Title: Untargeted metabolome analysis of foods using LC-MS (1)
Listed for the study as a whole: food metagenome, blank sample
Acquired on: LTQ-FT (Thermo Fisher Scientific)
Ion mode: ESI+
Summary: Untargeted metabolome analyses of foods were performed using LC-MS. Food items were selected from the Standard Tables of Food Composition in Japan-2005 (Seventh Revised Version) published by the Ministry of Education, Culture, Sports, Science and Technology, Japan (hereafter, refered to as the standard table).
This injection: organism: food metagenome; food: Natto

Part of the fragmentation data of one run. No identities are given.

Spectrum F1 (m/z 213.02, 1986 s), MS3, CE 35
mz,intensity
85.963,5
102.011,4
128.985,7
155.992,2
167.217,7
170.834,6
172.131,4
185.121,100

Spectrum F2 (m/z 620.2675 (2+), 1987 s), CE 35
mz,intensity
477.257,5
480.322,3
497.377,3
525.950,4
534.920,100
545.775,3
596.422,3
602.758,6
611.597,7
743.382,7
763.461,6
989.582,4
1068.527,11
1090.571,4

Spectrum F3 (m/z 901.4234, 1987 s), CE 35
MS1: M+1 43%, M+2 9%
mz,intensity
385.253,15
517.305,6
695.361,18
696.423,18
713.336,23
777.359,12
787.444,8
794.420,42
795.403,100
812.425,50
865.324,6
866.499,6
883.374,21
884.508,7

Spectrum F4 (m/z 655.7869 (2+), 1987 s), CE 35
mz,intensity
477.323,16
535.006,42
551.466,14
572.725,14
581.248,25
592.002,53
614.322,17
638.555,19
647.098,25
743.391,25
834.470,34
1060.546,16
1068.491,100
1069.585,25

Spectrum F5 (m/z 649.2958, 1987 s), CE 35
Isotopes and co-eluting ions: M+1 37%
mz,intensity
205.119,65
516.301,43
517.140,29
533.310,34
534.179,54
602.822,33
612.155,30
617.514,28
621.507,28
630.457,98
631.508,100
632.348,63
637.268,26
639.647,77

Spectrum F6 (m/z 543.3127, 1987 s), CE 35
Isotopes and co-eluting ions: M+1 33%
mz,intensity
216.066,26
313.133,27
315.048,21
333.159,17
398.354,16
408.313,18
412.216,18
413.193,9
426.266,79
430.243,100
444.284,21
497.277,9
525.357,37
526.361,22

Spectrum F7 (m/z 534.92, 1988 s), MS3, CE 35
mz,intensity
212.970,10
251.167,6
326.040,6
328.236,8
409.857,6
451.430,33
455.381,9
459.282,21
460.318,55
469.306,5
477.219,100
516.889,5
525.784,59
526.459,26

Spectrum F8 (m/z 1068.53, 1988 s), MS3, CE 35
mz,intensity
423.269,6
455.280,5
564.673,5
592.476,100
596.547,5
614.227,11
689.485,7
707.427,4
818.424,26
839.026,16
856.631,40
873.682,11
901.288,19
919.579,23

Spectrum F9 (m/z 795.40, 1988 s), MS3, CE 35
mz,intensity
470.252,8
500.232,6
599.433,12
620.250,46
648.372,69
652.955,8
666.362,34
678.225,10
696.334,23
749.389,14
759.410,5
767.410,26
776.646,6
777.479,100

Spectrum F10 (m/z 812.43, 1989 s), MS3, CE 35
mz,intensity
469.368,4
487.137,5
498.577,4
619.433,4
622.346,10
637.270,5
661.741,5
665.371,13
680.385,12
683.470,7
776.402,19
777.556,11
794.456,91
795.438,100

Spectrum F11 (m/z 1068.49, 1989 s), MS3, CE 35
mz,intensity
477.355,8
523.135,12
592.294,100
596.340,21
614.246,13
707.791,9
790.615,14
800.420,13
818.478,21
856.450,19
875.594,11
901.514,27
919.464,42
1050.502,29

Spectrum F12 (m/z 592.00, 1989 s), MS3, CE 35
mz,intensity
309.259,8
409.800,7
459.015,6
466.733,6
477.230,9
495.718,11
508.937,22
517.404,25
525.935,9
534.924,31
552.191,9
564.254,6
574.223,57
583.011,100

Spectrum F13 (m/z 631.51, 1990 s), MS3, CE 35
mz,intensity
233.613,13
245.149,50
352.327,19
369.101,53
451.096,54
475.392,18
516.563,28
526.221,14
538.985,39
566.031,25
569.567,18
603.641,15
613.427,100
614.620,23

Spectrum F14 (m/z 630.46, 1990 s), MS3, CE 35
mz,intensity
351.348,25
385.673,43
395.316,36
416.279,54
428.179,42
444.296,24
449.265,55
498.748,50
516.210,44
576.062,26
589.265,40
592.259,89
612.262,100
613.665,37

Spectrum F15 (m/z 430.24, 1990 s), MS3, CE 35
mz,intensity
183.131,5
228.163,28
229.092,26
246.113,48
295.122,57
313.150,100
331.271,4
333.259,13
343.251,36
384.501,7
394.341,15
412.186,87
413.228,22
421.650,4

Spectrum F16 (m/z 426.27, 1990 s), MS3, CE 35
mz,intensity
183.005,3
198.381,3
216.241,3
242.323,5
280.255,9
295.209,6
298.198,9
313.219,100
339.221,6
357.263,5
381.522,4
398.224,69
408.176,72
409.073,21

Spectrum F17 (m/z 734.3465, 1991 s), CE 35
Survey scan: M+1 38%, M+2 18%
mz,intensity
263.163,70
344.110,19
377.223,15
407.378,11
420.111,13
437.301,11
438.285,13
455.243,62
472.399,18
474.256,18
491.302,98
606.379,32
716.475,78
717.389,100

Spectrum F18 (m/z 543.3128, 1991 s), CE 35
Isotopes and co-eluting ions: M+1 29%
mz,intensity
210.979,11
216.016,24
313.141,24
315.146,18
333.200,13
398.264,12
408.255,16
409.221,10
412.238,18
426.257,75
430.285,100
444.368,20
525.215,34
526.263,17

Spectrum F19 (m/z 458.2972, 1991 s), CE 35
mz,intensity
147.018,15
185.092,2
213.053,16
228.052,2
229.060,6
230.096,3
243.921,2
245.098,4
246.135,100
267.152,8
312.158,33
345.246,2
440.344,9
441.368,2

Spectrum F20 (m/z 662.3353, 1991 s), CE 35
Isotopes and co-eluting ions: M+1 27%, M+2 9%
mz,intensity
330.163,6
331.215,9
349.118,18
417.162,4
429.261,10
444.263,18
462.302,59
494.362,4
502.358,5
512.297,40
530.266,100
626.424,5
644.301,82
645.338,14

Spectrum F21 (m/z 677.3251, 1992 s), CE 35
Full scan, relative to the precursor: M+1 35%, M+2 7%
mz,intensity
313.237,2
441.328,2
442.329,1
459.286,100
460.285,23
513.315,3
514.289,1
531.236,15
532.241,4
659.297,4
660.271,3

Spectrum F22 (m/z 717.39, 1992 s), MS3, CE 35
mz,intensity
299.140,29
307.497,25
341.219,24
420.224,25
421.289,45
437.300,24
438.316,97
455.327,100
535.390,63
552.619,33
570.501,24
572.151,30
699.618,61
700.475,96

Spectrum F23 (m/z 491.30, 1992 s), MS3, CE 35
mz,intensity
187.879,1
229.132,6
244.608,1
262.527,4
263.152,100
309.145,4
326.191,13
327.329,7
428.055,3
445.128,2
456.199,2
457.405,6
473.612,11
474.306,32

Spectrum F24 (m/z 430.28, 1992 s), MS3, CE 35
mz,intensity
183.071,8
228.232,26
229.079,10
246.185,39
294.990,35
313.253,43
314.169,8
331.373,8
333.187,20
343.312,31
384.315,7
394.148,4
412.282,100
413.354,32

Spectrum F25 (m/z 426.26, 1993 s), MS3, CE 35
mz,intensity
180.939,3
211.061,8
242.197,4
280.224,12
295.236,7
298.216,5
313.231,100
327.300,4
339.446,11
357.154,6
390.326,4
398.333,71
408.299,56
409.315,23

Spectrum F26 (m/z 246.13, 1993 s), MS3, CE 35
mz,intensity
129.133,1
130.068,4
146.956,100
201.142,2
211.101,10
228.048,13
229.131,73

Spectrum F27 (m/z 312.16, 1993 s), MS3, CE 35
mz,intensity
199.117,2
213.036,100
241.152,2
267.182,67

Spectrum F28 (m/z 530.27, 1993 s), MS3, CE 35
mz,intensity
217.070,30
241.006,5
330.195,100
331.272,5
399.308,23
415.371,11
417.125,9
429.296,8
477.320,3
484.440,5
494.104,14
495.101,4
502.295,17
512.329,87

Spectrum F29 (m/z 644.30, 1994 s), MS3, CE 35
mz,intensity
227.050,4
257.875,3
285.325,3
314.169,3
331.233,47
391.345,2
426.310,21
427.156,7
444.298,100
512.312,6
563.368,4
608.229,4
626.297,18
627.304,8

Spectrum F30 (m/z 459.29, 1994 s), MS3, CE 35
mz,intensity
242.149,8
267.218,4
285.241,12
287.153,4
295.131,50
305.270,5
313.145,100
362.257,4
406.242,7
411.328,6
423.238,7
424.288,5
441.280,38
442.278,21

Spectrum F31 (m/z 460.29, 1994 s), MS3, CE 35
mz,intensity
224.106,7
285.484,14
286.156,8
288.291,6
295.138,27
296.273,59
313.133,42
314.209,100
363.376,6
407.211,17
412.396,11
424.423,6
442.230,62
443.158,23

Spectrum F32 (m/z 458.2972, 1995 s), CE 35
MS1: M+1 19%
mz,intensity
146.956,11
185.058,2
213.117,15
228.269,2
229.105,5
230.122,2
231.102,2
246.162,100
260.173,1
267.180,10
312.095,32
440.235,8
441.093,2
448.954,2

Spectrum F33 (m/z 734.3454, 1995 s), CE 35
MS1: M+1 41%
mz,intensity
263.224,46
344.269,14
410.358,14
438.172,23
454.490,10
455.375,48
472.334,20
474.187,16
491.389,55
572.364,9
589.318,9
606.354,33
716.408,52
717.429,100

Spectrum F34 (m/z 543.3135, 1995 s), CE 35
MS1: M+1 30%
mz,intensity
216.050,20
228.183,8
298.213,9
313.107,20
315.231,11
333.184,14
398.270,12
408.251,12
412.280,17
426.321,60
430.296,100
444.354,21
525.307,25
526.340,10

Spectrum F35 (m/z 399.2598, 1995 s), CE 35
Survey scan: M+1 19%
mz,intensity
187.046,100
268.171,2
285.214,8
286.211,4
313.250,7
313.910,4
349.355,2
352.851,2
355.869,1
366.995,7
375.420,1
376.310,1
381.422,2
390.116,5

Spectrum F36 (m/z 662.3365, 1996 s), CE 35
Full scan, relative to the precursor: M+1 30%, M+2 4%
mz,intensity
330.194,6
331.234,9
349.214,21
417.312,4
429.185,15
444.277,20
462.252,67
494.188,6
502.341,6
512.147,35
530.277,88
626.451,7
644.299,100
645.366,12

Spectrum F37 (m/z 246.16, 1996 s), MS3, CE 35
mz,intensity
130.114,4
146.951,100
211.077,13
212.319,2
228.087,22
229.150,77

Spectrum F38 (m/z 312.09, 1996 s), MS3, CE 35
mz,intensity
213.072,100
266.282,3
267.202,59

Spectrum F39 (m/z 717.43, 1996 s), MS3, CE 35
mz,intensity
263.233,33
377.403,12
392.110,25
437.272,15
438.375,42
455.317,57
457.421,12
535.285,32
552.362,29
570.468,14
571.650,26
614.377,15
682.474,13
700.549,100

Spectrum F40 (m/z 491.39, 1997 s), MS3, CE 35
mz,intensity
212.089,3
228.851,1
247.221,2
263.148,100
326.143,4
359.928,11
404.450,1
456.334,3
457.149,3
473.605,14
474.402,24

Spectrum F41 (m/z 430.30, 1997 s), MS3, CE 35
mz,intensity
216.008,6
228.152,43
229.040,38
246.101,30
295.223,45
313.188,100
315.326,8
331.413,8
333.133,39
343.297,37
384.410,17
394.317,5
412.240,95
413.335,13

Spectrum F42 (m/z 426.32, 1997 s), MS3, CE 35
mz,intensity
183.366,8
185.106,17
198.263,5
210.940,5
280.364,6
295.173,16
313.280,100
315.349,11
339.286,10
357.127,5
381.217,4
398.372,75
408.263,51
409.425,26

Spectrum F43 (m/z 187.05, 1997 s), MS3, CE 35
mz,intensity
69.968,100
141.290,7
169.048,12

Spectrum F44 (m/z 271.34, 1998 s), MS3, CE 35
mz,intensity
184.208,6
214.252,100
227.277,6
228.499,28
237.267,10
244.103,9
249.284,4

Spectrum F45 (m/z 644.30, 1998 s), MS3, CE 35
mz,intensity
215.870,9
227.039,4
269.059,2
285.125,4
313.312,4
314.008,3
331.133,42
426.308,19
427.245,6
444.231,100
512.242,3
608.094,3
626.348,20
627.376,9

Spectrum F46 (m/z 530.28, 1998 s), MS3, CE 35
mz,intensity
173.092,6
201.045,10
217.065,22
268.857,6
283.966,4
314.108,21
330.237,90
399.073,7
417.102,15
429.376,17
484.378,6
494.337,14
502.372,9
512.192,100

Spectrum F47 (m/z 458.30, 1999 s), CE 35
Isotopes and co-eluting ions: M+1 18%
mz,intensity
147.002,11
185.057,2
213.105,14
228.087,2
229.064,4
230.187,3
246.193,100
260.148,2
267.153,9
311.208,3
312.128,31
439.691,3
440.369,5
441.347,3

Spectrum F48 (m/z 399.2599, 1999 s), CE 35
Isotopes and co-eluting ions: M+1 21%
mz,intensity
187.079,100
271.215,27
285.160,30
286.260,9
313.267,16
314.017,5
337.330,2
362.033,3
366.897,13
375.339,3
376.315,4
381.126,13
389.683,9
390.309,18

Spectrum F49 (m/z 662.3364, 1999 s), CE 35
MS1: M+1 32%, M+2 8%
mz,intensity
330.302,4
331.223,13
349.150,13
399.069,4
417.275,4
429.342,15
444.217,21
462.295,51
502.404,7
512.261,35
530.333,100
626.391,7
644.279,96
645.410,13

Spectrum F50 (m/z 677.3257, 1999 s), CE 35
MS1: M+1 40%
mz,intensity
313.248,2
441.286,2
442.301,1
459.277,100
460.297,36
513.287,3
514.348,2
531.328,12
532.302,5
641.484,2
659.367,4
660.446,4

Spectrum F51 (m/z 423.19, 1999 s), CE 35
mz,intensity
119.992,1
165.980,15
242.033,1
253.155,1
258.155,4
277.261,1
385.671,1
388.174,3
403.246,1
405.233,100
406.127,43
413.856,3

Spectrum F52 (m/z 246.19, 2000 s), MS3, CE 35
mz,intensity
129.947,5
146.955,100
200.986,2
211.107,8
227.984,14
229.123,68

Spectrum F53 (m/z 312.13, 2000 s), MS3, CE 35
mz,intensity
199.120,2
213.034,100
241.111,1
267.216,68

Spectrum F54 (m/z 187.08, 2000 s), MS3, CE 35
mz,intensity
69.937,100

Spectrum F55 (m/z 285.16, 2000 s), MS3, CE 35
mz,intensity
124.397,51
163.343,20
182.825,30
271.128,100

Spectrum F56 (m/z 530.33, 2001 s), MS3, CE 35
mz,intensity
200.969,6
217.099,26
268.975,7
296.171,10
314.031,13
330.255,85
342.148,7
399.202,6
417.165,19
429.351,15
484.178,14
494.265,25
502.406,10
512.299,100

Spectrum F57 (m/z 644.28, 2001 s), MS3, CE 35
mz,intensity
199.077,3
201.101,4
216.043,3
244.072,3
268.233,2
284.940,4
330.563,6
331.243,54
426.181,18
427.050,5
444.321,100
530.266,4
626.300,16
627.288,13

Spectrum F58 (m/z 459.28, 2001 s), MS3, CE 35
mz,intensity
224.193,4
242.177,15
267.126,6
285.232,13
287.180,4
295.189,50
305.157,4
313.139,100
406.237,9
411.390,6
423.319,11
424.368,5
441.340,38
442.249,22

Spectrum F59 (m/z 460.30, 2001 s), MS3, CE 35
mz,intensity
243.205,10
284.398,6
286.160,8
295.107,19
296.194,49
313.161,50
314.099,100
363.167,9
407.183,14
412.208,9
424.419,12
432.425,8
442.289,63
443.387,28

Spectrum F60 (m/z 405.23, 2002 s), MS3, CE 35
mz,intensity
196.227,2
212.087,44
240.147,100
258.079,5
258.723,1
276.104,3
387.281,27
